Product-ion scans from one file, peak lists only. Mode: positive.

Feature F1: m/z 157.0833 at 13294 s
major | 41.0392,55.9325,69.9322,70.9396,115.9500,142.0516
dominant | 52.9479,83.9295,96.9369,120.9506

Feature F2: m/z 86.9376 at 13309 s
trace | 44.9967,68.9826
minor | 43.0168,53.9379,58.9408,58.9539,58.9700,70.0399
major | 70.9423
dominant | 69.9338

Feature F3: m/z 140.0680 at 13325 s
minor | 57.9353,65.9402,91.9577,120.9517
major | 95.9730,96.0774,98.9361,121.9531
dominant | 54.9471,83.9301

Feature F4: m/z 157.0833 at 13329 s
major | 42.0351,52.9457,84.9359,92.9639,94.9399,139.0857
dominant | 72.9877,83.9309,96.9380,138.9499

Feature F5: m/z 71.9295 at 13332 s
trace | 42.0581,44.0751,70.0635
minor | 43.9521
major | 55.9343,56.0495,57.0568
dominant | 42.0344,44.0508,71.9294

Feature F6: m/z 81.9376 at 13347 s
trace | 45.9791
major | 55.9337,67.0427
dominant | 55.0561

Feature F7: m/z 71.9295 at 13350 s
trace | 44.1692,55.0169,56.0509
minor | 43.9518,55.0536,55.9344,57.0570
major | 42.0339,71.9292
dominant | 44.0499

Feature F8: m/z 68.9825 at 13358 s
trace | 42.0573
minor | 53.0695
major | 41.9889,49.9874
dominant | 42.0334

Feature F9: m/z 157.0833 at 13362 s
minor | 51.9403,52.9475,92.9642,120.9520,138.9649
major | 72.9842,78.9513,83.9289,94.9467
dominant | 96.9373

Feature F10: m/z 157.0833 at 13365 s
minor | 69.9327,72.9862
major | 56.9419,83.9291,84.9436,93.9704,96.9369,112.0486,120.9554
dominant | 52.9484

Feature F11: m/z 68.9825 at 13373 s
trace | 56.1213
minor | 65.9653
major | 41.0227
dominant | 42.0339

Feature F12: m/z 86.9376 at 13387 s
trace | 44.0495,69.9731
minor | 42.9669,45.0342,55.9332,57.9314,70.9407
dominant | 69.9341

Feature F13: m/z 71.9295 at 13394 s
trace | 42.1865,44.0749,44.2367
minor | 55.9567,56.0494,57.0573
major | 55.9345,71.9290
dominant | 42.0341,44.0497

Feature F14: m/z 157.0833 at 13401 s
minor | 94.9437,96.9375
major | 67.9322,83.9303,92.9644,97.9380,125.9579,138.9479,157.0832
dominant | 52.9475

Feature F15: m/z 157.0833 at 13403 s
trace | 52.9373
minor | 120.9485,125.8705
major | 51.9401,70.9418,72.9364,114.9293
dominant | 83.9278,96.9359,138.9202

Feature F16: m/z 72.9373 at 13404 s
trace | 42.0338,57.0565
minor | 44.0494,44.9913
dominant | 55.9345,72.9372

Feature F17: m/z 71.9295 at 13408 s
minor | 55.0538,55.9562,56.0482,70.0652
major | 55.9351,57.0570,71.9298
dominant | 42.0340,44.0500

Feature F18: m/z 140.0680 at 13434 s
minor | 53.0012,57.9344,79.0296,94.0660,98.9371,110.9990
major | 83.9291,95.9721
dominant | 54.9471,96.0780

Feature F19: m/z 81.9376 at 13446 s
minor | 67.0747
dominant | 55.0534,67.0427

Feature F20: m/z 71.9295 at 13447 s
trace | 42.1067
minor | 45.2110,53.9391,55.0532,55.9570
major | 42.0336,44.0501,55.9344,56.0500
dominant | 71.9297

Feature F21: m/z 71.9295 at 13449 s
trace | 70.0660
minor | 41.1871,55.9573,56.0497
major | 42.0338,57.0568,58.0648
dominant | 44.0501,55.9341,71.9297

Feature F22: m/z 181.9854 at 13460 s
trace | 55.9340,62.9783
minor | 120.9546,126.0537,136.1096,140.8979
dominant | 122.9495,140.9587

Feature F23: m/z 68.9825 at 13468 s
minor | 41.0384,55.9334
major | 40.4945
dominant | 42.0342

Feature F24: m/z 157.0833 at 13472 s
minor | 56.9421,67.0007,97.9421,138.9596
major | 68.9332,83.9272,116.9755
dominant | 52.9487,85.0309,120.9525

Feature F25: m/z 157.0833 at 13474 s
major | 96.9363,97.9462,112.1097,120.9493
dominant | 51.9391,52.9485,70.9411,71.9593,83.9280,116.9750

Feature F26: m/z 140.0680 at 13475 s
minor | 51.9398,81.0540,83.9297,98.9351,98.9619,121.9505,140.0677
major | 95.9718
dominant | 54.9469,96.0782

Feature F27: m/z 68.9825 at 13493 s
minor | 40.4937,53.9365,62.5083
dominant | 42.0337,62.4852

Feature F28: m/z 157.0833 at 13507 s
minor | 96.9006,127.0354
major | 52.9482,72.9859,84.9378,92.9658,116.9763
dominant | 83.9306,96.9373,120.9530

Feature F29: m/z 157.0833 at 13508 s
minor | 56.9420,116.9706
major | 51.9392,85.9440,114.9441,120.9514,142.0715
dominant | 52.9478,83.9303,138.9517

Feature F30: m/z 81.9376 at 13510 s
major | 41.0390,67.4513
dominant | 54.0339

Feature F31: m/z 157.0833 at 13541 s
minor | 58.9331,67.0027,84.9356,115.9561
major | 51.9390,83.9291,92.9636,96.9375
dominant | 52.9485,69.0530

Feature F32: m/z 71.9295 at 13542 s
trace | 44.1166
minor | 42.1711,55.0549,55.9345,56.0482,57.0569
major | 42.0343,71.9302
dominant | 44.0506

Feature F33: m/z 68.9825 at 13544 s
trace | 41.0601
minor | 53.9383,54.3571
major | 41.0400,49.9860,52.9400
dominant | 42.0341

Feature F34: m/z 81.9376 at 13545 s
trace | 67.0667
major | 41.0381,79.9396
dominant | 67.0294

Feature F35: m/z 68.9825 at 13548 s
trace | 68.9851
minor | 65.9652
dominant | 42.0339

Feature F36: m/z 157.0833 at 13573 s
minor | 52.9492
major | 51.9393,56.0574,71.0068,72.0449,72.9868,92.9683
dominant | 83.9283,96.9368,120.9535

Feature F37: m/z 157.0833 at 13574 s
minor | 80.9441,110.9859
major | 40.9868,53.9389,67.9340,88.9813,120.9544,138.9121
dominant | 83.9308,96.9357

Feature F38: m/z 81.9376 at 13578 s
major | 49.9449
dominant | 42.9851,81.9362

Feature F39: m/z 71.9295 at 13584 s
minor | 44.1442,55.9561,56.9639
major | 42.0339,55.0539,70.0667
dominant | 44.0500,55.9348,57.0575,71.9294

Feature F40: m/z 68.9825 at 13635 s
trace | 52.9394
major | 41.0214,41.0377,68.9786
dominant | 40.4940,42.0336,53.0392

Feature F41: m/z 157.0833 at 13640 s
trace | 67.9683
minor | 43.0534,61.9279,117.1230,120.9524
major | 72.9864,88.9799,142.0518
dominant | 67.9333,96.9375

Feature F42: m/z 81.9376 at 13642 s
minor | 41.0376,42.0360
major | 55.9337
dominant | 81.9359

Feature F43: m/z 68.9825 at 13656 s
major | 42.8751
dominant | 42.0335

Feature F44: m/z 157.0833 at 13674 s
minor | 120.9524
major | 52.9477,55.9465,72.9862,83.9305,98.9899,138.9473
dominant | 68.9428,86.0949,116.9742

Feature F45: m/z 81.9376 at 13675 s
minor | 65.0615
major | 49.9872
dominant | 65.0377

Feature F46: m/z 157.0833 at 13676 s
minor | 55.0172
major | 63.0028,70.9406,72.9359,88.9808
dominant | 53.9392,80.9444,83.9302,96.9379,120.9536

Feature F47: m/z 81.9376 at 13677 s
major | 40.9867
dominant | 67.0414

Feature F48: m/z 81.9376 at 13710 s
minor | 66.9827,79.0522
dominant | 55.0543,67.0412

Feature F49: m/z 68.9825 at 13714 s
trace | 41.0131,50.0134
minor | 40.4936,40.6488
major | 42.0349
dominant | 40.9877,41.0388,49.9873

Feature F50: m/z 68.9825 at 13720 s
minor | 56.4200
dominant | 41.0390,42.0339,55.9348

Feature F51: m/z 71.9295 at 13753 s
trace | 53.0388
minor | 43.0557,55.9559,56.0494,71.9295
major | 55.9348,57.0562,70.0651
dominant | 42.0341,44.0500

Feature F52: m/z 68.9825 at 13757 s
minor | 41.2110,57.1104,68.9852
dominant | 40.4941,42.0336,65.9658

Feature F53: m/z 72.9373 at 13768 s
trace | 42.0336,43.9836,44.9916,45.0337,45.0526,56.0492,57.0564
minor | 44.0495
dominant | 55.9349,72.9370

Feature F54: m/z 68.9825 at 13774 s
trace | 42.0574,65.9622
major | 41.0376
dominant | 42.0336

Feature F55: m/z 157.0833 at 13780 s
minor | 71.9597,144.9003
major | 56.9418,83.9294,96.9365,97.9368,111.9631
dominant | 116.9737,120.9515

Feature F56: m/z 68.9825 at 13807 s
trace | 52.9728
minor | 41.0379
major | 42.0346
dominant | 52.9417,65.9640

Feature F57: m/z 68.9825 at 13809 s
minor | 50.9878
major | 42.2314
dominant | 42.0341,68.9798

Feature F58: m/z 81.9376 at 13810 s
minor | 66.0585,67.0429
dominant | 66.0226

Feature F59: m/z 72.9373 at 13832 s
trace | 41.0138,44.0500,45.0161,45.0335
minor | 44.9921
dominant | 55.9346,72.9368

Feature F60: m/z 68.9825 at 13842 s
minor | 52.9399,65.9653,68.9812
major | 40.4936,40.9870,55.9336
dominant | 42.0347

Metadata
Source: Homo sapiens
Mass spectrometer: 6545 Q-TOF LC/MS
Study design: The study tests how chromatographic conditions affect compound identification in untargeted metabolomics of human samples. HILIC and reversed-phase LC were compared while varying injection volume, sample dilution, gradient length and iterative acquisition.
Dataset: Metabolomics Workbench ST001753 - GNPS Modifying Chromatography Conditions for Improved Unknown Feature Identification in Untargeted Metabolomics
